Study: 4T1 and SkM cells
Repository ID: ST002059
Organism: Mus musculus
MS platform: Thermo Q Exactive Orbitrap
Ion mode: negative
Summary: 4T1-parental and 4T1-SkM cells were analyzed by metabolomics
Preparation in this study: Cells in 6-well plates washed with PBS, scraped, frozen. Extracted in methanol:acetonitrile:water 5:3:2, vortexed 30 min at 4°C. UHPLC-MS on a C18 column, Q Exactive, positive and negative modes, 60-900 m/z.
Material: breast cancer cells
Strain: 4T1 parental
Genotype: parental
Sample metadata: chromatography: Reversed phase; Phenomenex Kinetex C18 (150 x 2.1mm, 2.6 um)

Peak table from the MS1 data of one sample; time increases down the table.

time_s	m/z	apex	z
252	192.077	5.8e3	-
252	180.077	5.7e3	-
252	236.861	4.9e3	-
252	201.077	4.8e3	-
252	135.066	4.7e3	-
252	139.061	4.5e3	-
252	262.819	4.5e3	-
252	174.066	4.3e3	-
252	155.082	3.9e3	-
252	340.796	4.3e4	1
252	145.051	3.2e4	-
252	337.796	2.8e4	-
252	339.796	2.0e4	-
252	336.795	1.5e4	-
252	200.858	1.4e4	-
252	135.055	1.2e4	-
252	116.024	7.8e3	-
252	173.046	6.2e3	-
252	96.055	6.0e3	-
252	153.066	5.6e3	-
252	202.073	5.6e3	-
252	125.054	5.2e3	-
252	219.088	4.0e3	-
252	166.890	4.0e3	-
252	207.088	4.0e3	-
252	198.077	3.5e3	-
253	218.963	1.8e4	-
253	165.077	5.7e3	-
253	83.032	5.3e3	-
253	201.944	4.2e3	-
253	215.960	4.0e3	-
254	131.035	1.2e4	-
254	149.054	5.9e3	-
254	196.072	5.0e3	-
255	203.904	5.9e3	-
255	167.045	5.3e3	-
255	176.046	4.3e3	-
255	254.961	2.0e4	-
255	198.931	7.4e3	-
255	180.951	5.8e3	-
